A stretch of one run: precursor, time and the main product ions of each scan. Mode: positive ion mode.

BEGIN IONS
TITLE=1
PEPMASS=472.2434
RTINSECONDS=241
169.0652 6
180.1005 100
181.1040 10
182.1143 6
199.1795 7
303.1695 15
345.1734 7
347.1638 12
END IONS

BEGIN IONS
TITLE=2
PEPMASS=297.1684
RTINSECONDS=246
83.0866 7
110.0609 9
124.0759 22
125.0815 17
126.0915 21
136.0758 22
137.0829 8
162.0915 6
164.0682 38
165.0732 8
166.0824 7
180.1001 19
210.1176 7
211.1237 36
212.1271 30
224.1314 6
225.1386 25
226.1422 11
239.1550 9
265.1333 9
269.1272 25
270.1369 24
271.1431 29
272.1506 11
283.1398 27
284.1491 12
285.1588 100
286.1629 17
END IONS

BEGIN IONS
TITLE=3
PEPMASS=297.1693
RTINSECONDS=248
83.0869 7
96.0798 6
106.0630 6
110.0598 17
124.0751 25
125.0829 15
126.0918 16
136.0742 24
164.0697 21
165.0726 8
180.1001 11
197.1076 10
211.1211 56
212.1234 20
213.1308 7
225.1399 20
226.1438 13
265.1368 5
269.1281 17
270.1356 19
271.1390 24
283.1423 30
284.1424 12
285.1586 100
286.1604 13
END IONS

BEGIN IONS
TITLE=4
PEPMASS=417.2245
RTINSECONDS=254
83.0846 6
84.0822 6
110.0598 6
126.0912 14
138.0909 5
204.0985 7
218.0845 9
219.0846 7
220.0971 12
228.1008 5
232.0967 45
233.0981 11
246.1123 7
264.1209 9
274.1086 6
290.0974 13
291.1040 7
292.1167 100
293.1208 17
295.1406 6
343.1656 6
382.1523 7
END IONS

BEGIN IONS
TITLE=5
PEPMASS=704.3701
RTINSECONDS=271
289.1187 7
343.1659 10
344.1704 13
345.1743 6
437.1828 5
452.1798 5
453.1822 7
454.1963 26
455.2016 15
456.2010 5
458.2087 11
459.2154 9
468.2504 12
469.2590 12
507.2617 12
508.2657 5
577.2651 7
579.2781 100
580.2876 54
581.2859 16
584.2910 6
593.3328 25
594.3334 8
644.0117 7
702.3593 5
704.3661 53
END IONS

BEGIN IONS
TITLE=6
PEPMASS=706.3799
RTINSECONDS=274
290.1154 5
343.1624 7
437.1747 5
454.1987 15
455.2014 19
456.2063 5
458.2034 13
459.2168 14
466.2263 5
522.2625 4
561.2722 6
579.2809 100
580.2875 48
581.2934 30
582.2825 6
583.2914 5
585.3052 6
591.3181 7
592.3192 5
593.3318 11
644.0113 8
686.3545 6
704.3667 51
706.3814 63
END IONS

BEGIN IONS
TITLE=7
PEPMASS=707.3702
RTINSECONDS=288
290.1009 29
291.1123 6
292.1185 26
293.1183 8
343.1646 49
344.1716 71
345.1747 14
415.1881 6
417.2007 6
454.1721 10
455.1754 8
456.1773 5
458.2103 6
467.2396 4
468.2498 33
469.2515 27
470.2603 19
471.2677 4
578.2495 7
579.2544 17
580.2618 7
584.2977 7
591.3153 8
593.3322 100
594.3364 41
595.3503 32
596.3474 10
704.3393 9
END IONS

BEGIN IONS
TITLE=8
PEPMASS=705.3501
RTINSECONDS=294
290.1010 10
292.1171 4
343.1624 3
344.1673 2
382.1506 4
383.1559 3
415.1875 3
437.1702 4
439.1835 5
454.1745 2
455.1805 40
456.1882 28
457.1934 12
458.2060 2
470.2614 3
508.2448 2
520.2427 4
521.2457 3
522.2547 3
564.2668 3
578.2476 5
580.2652 100
581.2689 39
582.2774 15
583.2838 5
593.3326 4
595.3464 3
705.3495 46
END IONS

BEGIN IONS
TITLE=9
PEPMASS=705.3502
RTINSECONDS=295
290.1045 5
291.1055 4
292.1156 6
343.1651 3
344.1746 3
382.1538 3
384.1624 3
411.1904 3
437.1678 7
453.1649 3
455.1797 41
456.1876 26
457.1929 9
469.2496 3
470.2600 3
508.2415 3
520.2407 4
521.2569 2
536.2827 3
562.2545 4
564.2694 2
580.2651 100
581.2682 37
582.2783 10
593.3333 4
595.3476 3
687.3382 3
705.3480 50
END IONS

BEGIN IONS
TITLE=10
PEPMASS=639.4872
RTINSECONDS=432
321.2087 14
322.2129 4
339.2195 67
340.2231 15
357.2306 100
358.2336 20
359.2317 3
375.2410 29
376.2444 7
639.4882 19
END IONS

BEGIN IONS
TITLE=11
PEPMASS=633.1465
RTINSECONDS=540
285.0076 5
300.0606 5
301.0570 7
357.0737 5
633.1505 100
END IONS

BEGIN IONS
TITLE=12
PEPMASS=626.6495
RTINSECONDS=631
190.8976 3
245.9373 2
287.9471 3
289.9398 3
290.9300 2
331.9533 3
393.9749 3
394.9702 4
395.9720 3
413.9761 3
414.9764 3
415.9797 3
416.9710 2
455.9835 3
456.9913 4
457.9929 3
476.9969 4
477.9918 6
478.9890 5
540.0042 5
541.0095 15
542.0115 6
559.0240 4
560.0159 3
622.0377 4
623.0323 100
624.0336 62
625.0389 9
END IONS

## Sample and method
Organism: Homo sapiens
Acquired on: impact
Treatment: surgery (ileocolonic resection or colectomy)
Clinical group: Crohn's disease
Material: feces
Data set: SEED Grants - IBD Fecal
